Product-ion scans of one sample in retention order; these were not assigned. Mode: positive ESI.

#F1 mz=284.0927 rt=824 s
peak_mz: [96.047, 100.076, 110.035, 120.081, 123.050, 129.103, 134.047, 135.030, 136.076, 152.058, 153.045, 153.062, 179.125, 238.122]
RelativeIntensity: [31, 31, 119, 47, 33, 41, 49, 226, 123, 999, 79, 100, 31, 35]

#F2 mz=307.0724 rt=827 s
peak_mz: [97.028, 99.054, 102.052, 110.035, 135.032, 136.062, 137.063, 152.057, 153.053, 169.958, 175.118, 199.117, 224.107, 255.164]
RelativeIntensity: [125, 34, 41, 43, 94, 635, 86, 999, 92, 39, 44, 48, 30, 33]

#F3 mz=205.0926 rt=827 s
peak_mz: [115.055, 116.060, 117.058, 118.065, 127.055, 130.069, 132.079, 142.065, 143.073, 144.080, 146.059, 150.099, 170.060, 171.061]
RelativeIntensity: [131, 143, 180, 999, 83, 160, 151, 219, 355, 139, 233, 73, 180, 95]

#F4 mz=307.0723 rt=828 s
peak_mz: [97.029, 110.036, 129.103, 135.031, 136.062, 137.063, 152.058, 153.057, 157.099, 208.117, 213.013, 256.092, 268.104, 275.180]
RelativeIntensity: [77, 54, 34, 100, 685, 75, 999, 129, 23, 26, 27, 26, 24, 27]

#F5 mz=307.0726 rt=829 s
peak_mz: [97.029, 101.105, 115.040, 120.079, 129.102, 135.032, 136.062, 137.064, 152.057, 153.057, 250.092, 259.130, 265.129, 268.107]
RelativeIntensity: [67, 36, 41, 47, 81, 90, 461, 134, 999, 66, 51, 48, 37, 89]

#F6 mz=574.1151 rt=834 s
peak_mz: [97.028, 119.037, 129.101, 136.062, 137.064, 157.059, 187.108, 227.066, 245.029, 246.050, 324.108, 336.156, 363.213, 363.997]
RelativeIntensity: [80, 69, 42, 999, 152, 49, 43, 112, 40, 40, 40, 40, 40, 45]

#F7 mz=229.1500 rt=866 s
peak_mz: [97.992, 98.961, 113.031, 116.004, 116.071, 117.074, 123.049, 125.073, 129.103, 132.041, 164.109, 184.063, 193.048, 197.022]
RelativeIntensity: [62, 62, 65, 71, 999, 111, 68, 102, 62, 68, 82, 82, 68, 65]

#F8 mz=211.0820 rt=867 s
peak_mz: [91.042, 116.047, 118.052, 145.084, 152.105, 167.062, 168.069, 169.072, 181.076, 182.082, 183.091, 184.096, 196.063, 197.067]
RelativeIntensity: [34, 30, 51, 31, 38, 47, 999, 99, 83, 107, 305, 97, 475, 64]

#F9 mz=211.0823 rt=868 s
peak_mz: [125.073, 156.067, 166.063, 167.065, 168.068, 169.073, 181.076, 182.084, 183.092, 184.093, 192.080, 193.075, 196.064, 197.067]
RelativeIntensity: [22, 36, 24, 51, 999, 169, 107, 116, 703, 108, 23, 61, 497, 121]

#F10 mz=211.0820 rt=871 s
peak_mz: [102.035, 113.004, 113.940, 118.054, 137.113, 168.068, 169.072, 170.072, 181.077, 182.084, 183.091, 184.097, 196.063, 197.066]
RelativeIntensity: [33, 33, 33, 55, 37, 999, 151, 56, 52, 171, 502, 53, 700, 76]

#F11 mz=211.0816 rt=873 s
peak_mz: [116.064, 121.078, 127.040, 142.058, 151.013, 153.053, 167.060, 168.067, 182.083, 183.092, 184.095, 196.065, 196.921, 197.069]
RelativeIntensity: [76, 90, 72, 90, 179, 76, 93, 999, 114, 358, 134, 444, 96, 248]

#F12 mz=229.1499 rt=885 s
peak_mz: [91.055, 98.056, 112.044, 112.072, 116.071, 117.076, 118.072, 118.965, 124.077, 125.073, 141.100, 176.971, 181.101, 183.099]
RelativeIntensity: [53, 75, 61, 58, 999, 181, 86, 64, 78, 100, 83, 58, 114, 58]

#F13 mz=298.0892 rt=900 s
peak_mz: [93.045, 107.056, 111.041, 114.104, 115.963, 119.031, 120.085, 136.062, 137.065, 164.094, 165.068, 166.098, 177.119, 188.031]
RelativeIntensity: [60, 75, 65, 60, 68, 86, 70, 999, 146, 122, 62, 62, 68, 62]

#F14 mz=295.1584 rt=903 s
peak_mz: [115.965, 119.036, 123.060, 125.082, 128.032, 129.102, 136.062, 146.031, 147.043, 151.086, 164.093, 186.057, 201.095, 265.024]
RelativeIntensity: [90, 132, 87, 78, 75, 69, 999, 75, 93, 72, 280, 84, 69, 81]

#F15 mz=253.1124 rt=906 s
peak_mz: [94.064, 105.081, 110.062, 120.081, 121.081, 122.063, 131.048, 132.078, 133.086, 146.095, 148.112, 149.077, 159.124, 195.095]
RelativeIntensity: [112, 99, 92, 999, 185, 92, 142, 109, 129, 96, 218, 76, 76, 79]

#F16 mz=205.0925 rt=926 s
peak_mz: [91.054, 115.054, 116.057, 117.058, 118.066, 119.069, 130.066, 132.081, 142.064, 143.073, 144.081, 146.060, 155.061, 170.061]
RelativeIntensity: [159, 421, 98, 287, 999, 75, 210, 285, 341, 617, 155, 280, 75, 121]

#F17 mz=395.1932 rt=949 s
peak_mz: [127.043, 128.107, 129.106, 132.102, 146.063, 156.069, 164.109, 187.141, 201.132, 212.128, 230.141, 275.157, 285.101, 311.162]
RelativeIntensity: [144, 999, 100, 153, 138, 103, 153, 94, 113, 106, 175, 113, 113, 110]

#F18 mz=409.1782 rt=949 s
peak_mz: [102.055, 117.071, 129.101, 130.052, 136.077, 146.060, 156.078, 157.134, 160.096, 170.062, 188.072, 189.075, 201.127, 205.097]
RelativeIntensity: [46, 48, 108, 103, 60, 263, 60, 46, 47, 65, 999, 104, 70, 200]

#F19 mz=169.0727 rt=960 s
peak_mz: [98.979, 115.056, 116.056, 128.963, 129.060, 140.051, 141.055, 142.064, 169.076]
RelativeIntensity: [51, 439, 101, 42, 46, 123, 75, 243, 999]

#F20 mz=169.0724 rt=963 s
peak_mz: [94.064, 98.095, 98.975, 115.055, 116.056, 141.057, 142.064, 153.043, 167.063, 169.076]
RelativeIntensity: [51, 47, 49, 699, 242, 72, 147, 61, 42, 999]

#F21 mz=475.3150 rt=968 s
peak_mz: [132.104, 136.075, 171.152, 183.147, 187.104, 201.126, 202.083, 215.137, 229.156, 249.159, 250.161, 291.143, 327.172, 462.706]
RelativeIntensity: [59, 62, 45, 48, 50, 48, 62, 106, 70, 999, 174, 51, 57, 45]

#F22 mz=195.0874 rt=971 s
peak_mz: [87.059, 111.066, 124.121, 126.970, 131.063, 136.072, 137.046, 141.070, 151.056, 154.069, 168.081, 177.060, 178.064, 179.065]
RelativeIntensity: [247, 247, 236, 269, 236, 247, 236, 258, 494, 236, 236, 236, 999, 430]

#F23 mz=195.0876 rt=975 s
peak_mz: [59.897, 93.053, 98.057, 113.942, 116.971, 117.046, 118.054, 124.111, 126.049, 132.057, 151.052, 168.088, 177.056, 178.064]
RelativeIntensity: [274, 238, 274, 238, 250, 464, 285, 238, 285, 250, 309, 250, 476, 999]

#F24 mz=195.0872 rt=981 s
peak_mz: [94.064, 96.043, 104.949, 107.070, 117.047, 124.116, 139.066, 141.982, 151.052, 167.072, 168.089, 177.061, 178.066, 179.066]
RelativeIntensity: [384, 338, 446, 323, 799, 338, 338, 338, 538, 415, 400, 676, 999, 953]

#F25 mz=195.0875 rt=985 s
peak_mz: [93.056, 98.064, 104.053, 105.913, 108.864, 114.951, 145.089, 151.055, 153.065, 160.076, 167.072, 169.064, 178.065, 188.009]
RelativeIntensity: [259, 271, 247, 247, 259, 457, 247, 457, 309, 296, 284, 444, 999, 271]

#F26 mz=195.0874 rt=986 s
peak_mz: [98.054, 105.070, 112.038, 121.078, 124.114, 134.025, 137.071, 151.058, 154.074, 169.066, 169.134, 170.082, 178.066, 179.075]
RelativeIntensity: [692, 512, 615, 615, 538, 512, 512, 487, 922, 922, 538, 512, 999, 563]

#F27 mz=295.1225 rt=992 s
peak_mz: [103.054, 120.081, 122.058, 130.051, 134.064, 136.005, 136.074, 151.126, 156.955, 160.094, 166.089, 181.088, 186.092, 187.091]
RelativeIntensity: [217, 999, 86, 187, 79, 94, 79, 79, 79, 82, 127, 94, 150, 82]

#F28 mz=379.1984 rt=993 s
peak_mz: [112.088, 114.092, 115.093, 120.083, 122.058, 127.042, 150.093, 160.100, 166.087, 171.152, 183.056, 213.164, 216.123, 295.169]
RelativeIntensity: [90, 999, 130, 123, 90, 101, 253, 130, 138, 123, 90, 101, 366, 148]

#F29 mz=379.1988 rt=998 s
peak_mz: [114.092, 115.096, 118.085, 120.081, 150.092, 160.095, 161.098, 166.086, 180.103, 198.113, 200.094, 216.123, 217.125, 259.168]
RelativeIntensity: [999, 80, 80, 124, 126, 70, 63, 99, 82, 135, 67, 240, 84, 103]

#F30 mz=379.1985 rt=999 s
peak_mz: [114.092, 115.094, 118.089, 127.041, 150.092, 160.101, 180.104, 198.112, 216.122, 217.130, 217.154, 246.077, 259.168, 295.163]
RelativeIntensity: [999, 126, 73, 76, 88, 77, 74, 112, 223, 76, 79, 73, 93, 90]

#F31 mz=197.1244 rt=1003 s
peak_mz: [100.076, 107.089, 113.069, 123.088, 124.112, 150.010, 151.051, 152.112, 153.067, 154.071, 178.065, 181.927, 194.085, 195.092]
RelativeIntensity: [37, 38, 35, 38, 40, 40, 62, 40, 62, 52, 129, 40, 94, 999]

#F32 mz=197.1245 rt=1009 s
peak_mz: [98.060, 108.023, 108.048, 124.112, 126.975, 137.073, 138.067, 153.068, 154.075, 155.078, 169.134, 178.064, 194.083, 195.093]
RelativeIntensity: [68, 42, 43, 210, 47, 59, 68, 121, 87, 50, 66, 120, 69, 999]

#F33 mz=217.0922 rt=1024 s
peak_mz: [107.048, 116.048, 116.064, 121.080, 127.058, 129.053, 130.063, 143.074, 144.081, 145.065, 145.085, 146.070, 170.066, 172.066]
RelativeIntensity: [53, 51, 51, 49, 93, 51, 75, 144, 999, 107, 135, 69, 51, 62]

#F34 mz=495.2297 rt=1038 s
peak_mz: [128.073, 128.103, 130.049, 178.083, 211.143, 227.175, 236.144, 239.176, 248.158, 252.190, 259.116, 260.121, 267.169, 294.125]
RelativeIntensity: [67, 112, 64, 69, 80, 163, 67, 67, 72, 64, 999, 211, 72, 72]

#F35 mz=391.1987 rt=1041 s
peak_mz: [112.076, 113.080, 120.081, 128.107, 136.077, 142.084, 166.088, 214.109, 224.092, 229.155, 230.166, 232.118, 271.163, 355.185]
RelativeIntensity: [999, 97, 111, 149, 156, 194, 111, 146, 201, 239, 97, 357, 108, 108]

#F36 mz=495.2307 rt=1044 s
peak_mz: [129.103, 147.074, 162.098, 171.111, 181.134, 199.107, 214.130, 244.075, 259.116, 259.149, 260.120, 260.184, 283.080, 299.183]
RelativeIntensity: [88, 85, 88, 88, 85, 85, 92, 88, 999, 104, 111, 85, 85, 85]

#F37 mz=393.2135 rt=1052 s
peak_mz: [91.057, 112.077, 113.083, 128.108, 129.109, 167.087, 183.113, 184.109, 221.087, 224.101, 230.140, 232.118, 271.161, 393.217]
RelativeIntensity: [99, 376, 91, 999, 292, 99, 91, 95, 95, 114, 179, 160, 125, 95]

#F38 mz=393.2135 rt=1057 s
peak_mz: [112.076, 114.092, 128.107, 129.110, 132.101, 149.025, 164.106, 166.084, 212.128, 216.124, 227.176, 230.140, 249.133, 255.133]
RelativeIntensity: [102, 121, 999, 95, 131, 94, 66, 69, 87, 65, 103, 253, 66, 60]

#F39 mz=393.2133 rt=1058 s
peak_mz: [114.092, 115.096, 120.083, 128.107, 129.110, 196.095, 212.131, 213.138, 216.123, 227.168, 230.140, 244.118, 263.177, 309.179]
RelativeIntensity: [464, 125, 168, 999, 82, 82, 97, 105, 105, 110, 242, 94, 115, 94]

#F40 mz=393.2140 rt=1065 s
peak_mz: [114.092, 120.083, 128.107, 129.110, 132.102, 138.095, 159.093, 182.113, 198.111, 212.128, 216.124, 230.138, 273.181, 309.180]
RelativeIntensity: [999, 117, 935, 150, 136, 102, 100, 100, 147, 152, 197, 226, 164, 107]

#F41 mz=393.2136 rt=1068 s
peak_mz: [114.092, 128.107, 129.109, 132.102, 150.091, 156.066, 198.112, 200.136, 216.123, 230.141, 231.171, 258.139, 273.181, 309.183]
RelativeIntensity: [795, 999, 114, 150, 110, 122, 101, 95, 236, 177, 228, 91, 175, 89]

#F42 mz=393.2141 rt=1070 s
peak_mz: [110.059, 114.092, 115.096, 128.108, 150.092, 164.105, 174.112, 198.113, 212.127, 216.123, 230.140, 231.172, 273.182, 309.181]
RelativeIntensity: [61, 999, 116, 661, 87, 156, 132, 83, 133, 257, 112, 130, 181, 81]

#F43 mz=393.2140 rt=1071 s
peak_mz: [114.092, 115.095, 128.107, 129.110, 132.104, 150.093, 174.113, 198.112, 212.131, 216.125, 227.175, 230.139, 231.167, 273.180]
RelativeIntensity: [999, 146, 697, 103, 111, 142, 108, 111, 83, 274, 98, 90, 83, 86]

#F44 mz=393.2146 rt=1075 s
peak_mz: [100.111, 114.092, 115.097, 128.108, 129.112, 156.065, 164.109, 174.111, 212.127, 216.122, 227.174, 230.139, 273.183, 309.181]
RelativeIntensity: [52, 404, 61, 999, 80, 42, 60, 46, 47, 82, 78, 254, 85, 84]

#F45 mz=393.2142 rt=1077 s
peak_mz: [114.092, 118.085, 128.108, 129.109, 132.102, 150.092, 160.097, 164.107, 212.129, 216.126, 230.141, 231.170, 273.182, 309.181]
RelativeIntensity: [311, 42, 999, 111, 52, 57, 43, 92, 83, 84, 185, 36, 101, 34]

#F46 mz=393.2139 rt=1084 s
peak_mz: [114.091, 115.093, 119.058, 132.104, 149.024, 150.091, 164.104, 174.114, 198.113, 216.123, 227.175, 231.165, 258.126, 309.179]
RelativeIntensity: [999, 102, 74, 92, 99, 133, 66, 178, 158, 153, 138, 105, 87, 105]

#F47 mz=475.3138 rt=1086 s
peak_mz: [118.071, 175.126, 183.147, 216.148, 232.055, 257.063, 263.149, 264.143, 272.173, 312.146, 360.168, 360.192, 419.045, 461.262]
RelativeIntensity: [851, 888, 777, 888, 962, 777, 777, 777, 777, 999, 888, 962, 777, 814]

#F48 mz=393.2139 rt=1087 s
peak_mz: [101.061, 113.074, 114.092, 115.095, 127.039, 149.026, 150.090, 174.112, 198.110, 212.126, 216.124, 231.174, 273.182, 309.183]
RelativeIntensity: [98, 59, 999, 102, 93, 89, 106, 159, 106, 81, 210, 70, 83, 83]

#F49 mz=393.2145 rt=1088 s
peak_mz: [114.093, 120.083, 127.035, 147.092, 149.024, 150.091, 156.072, 174.116, 185.162, 213.144, 216.123, 273.186, 274.188, 393.216]
RelativeIntensity: [999, 84, 84, 115, 126, 217, 80, 178, 126, 91, 265, 203, 112, 136]

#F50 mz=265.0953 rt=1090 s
peak_mz: [167.060, 178.068, 182.083, 185.070, 205.078, 206.085, 207.091, 208.090, 219.091, 220.096, 235.089, 247.089, 248.093, 265.098]
RelativeIntensity: [144, 92, 86, 204, 121, 999, 371, 115, 420, 138, 115, 345, 268, 438]

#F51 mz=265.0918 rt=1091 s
peak_mz: [140.051, 163.089, 167.061, 185.073, 193.077, 206.085, 207.089, 208.097, 209.106, 219.090, 235.087, 236.086, 247.087, 248.092]
RelativeIntensity: [53, 38, 92, 144, 48, 999, 360, 68, 125, 179, 68, 47, 269, 137]

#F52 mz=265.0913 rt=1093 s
peak_mz: [140.050, 167.060, 185.071, 193.080, 205.078, 206.084, 207.092, 208.099, 209.107, 219.092, 220.096, 235.085, 247.086, 248.088]
RelativeIntensity: [44, 135, 89, 37, 65, 999, 330, 53, 49, 178, 83, 112, 444, 126]

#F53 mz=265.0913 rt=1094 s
peak_mz: [120.082, 167.061, 185.072, 205.076, 206.084, 207.090, 208.097, 219.092, 220.097, 235.085, 237.100, 247.087, 248.095, 249.092]
RelativeIntensity: [77, 128, 141, 82, 999, 433, 64, 193, 45, 160, 53, 332, 50, 49]

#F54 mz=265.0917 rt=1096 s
peak_mz: [120.082, 167.058, 185.070, 205.071, 206.084, 207.090, 210.078, 219.094, 220.093, 222.081, 230.087, 235.088, 247.087, 248.093]
RelativeIntensity: [87, 156, 103, 92, 999, 433, 63, 346, 140, 71, 95, 98, 278, 166]

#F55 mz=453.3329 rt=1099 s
peak_mz: [100.113, 128.069, 182.155, 209.167, 210.150, 211.154, 226.193, 308.265, 326.281, 327.288, 336.227, 337.236, 435.335, 436.338]
RelativeIntensity: [398, 90, 147, 538, 999, 115, 283, 125, 259, 112, 442, 171, 374, 198]

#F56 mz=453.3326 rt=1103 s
peak_mz: [100.112, 112.116, 141.143, 182.152, 209.167, 210.148, 226.191, 227.177, 326.279, 327.277, 336.231, 337.227, 435.333, 436.333]
RelativeIntensity: [386, 204, 175, 241, 780, 999, 605, 248, 182, 197, 241, 233, 686, 284]

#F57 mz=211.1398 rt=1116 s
peak_mz: [98.061, 110.062, 110.093, 112.026, 114.092, 126.040, 127.089, 137.072, 138.128, 139.130, 153.066, 154.074, 155.076, 183.151]
RelativeIntensity: [441, 99, 79, 111, 201, 79, 165, 77, 369, 81, 181, 999, 83, 70]

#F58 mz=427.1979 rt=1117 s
peak_mz: [103.053, 114.092, 115.096, 120.080, 127.039, 149.045, 158.964, 166.086, 182.080, 189.104, 198.114, 216.123, 306.115, 307.166]
RelativeIntensity: [60, 999, 80, 160, 112, 78, 69, 197, 60, 64, 99, 115, 60, 105]

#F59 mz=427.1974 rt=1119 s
peak_mz: [112.038, 114.092, 115.095, 142.025, 150.094, 166.087, 180.103, 198.111, 208.097, 216.124, 217.123, 261.162, 307.162, 343.166]
RelativeIntensity: [77, 999, 135, 81, 103, 100, 122, 158, 216, 387, 135, 135, 100, 155]

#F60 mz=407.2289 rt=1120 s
peak_mz: [110.098, 127.087, 128.108, 129.111, 132.099, 136.074, 143.081, 144.104, 164.109, 195.120, 230.135, 249.193, 287.197, 303.117]
RelativeIntensity: [100, 108, 999, 154, 135, 89, 89, 93, 89, 89, 259, 100, 131, 96]

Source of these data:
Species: Pseudomonas aeruginosa
Mass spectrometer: maXis
Preparation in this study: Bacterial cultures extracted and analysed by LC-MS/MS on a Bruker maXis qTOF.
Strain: PAO1
Treatment: phenazine-1-carboxamide
Genotype: wild type
Dataset: Paeruginosa PAO1 - PhzF2 metabolomics
Repository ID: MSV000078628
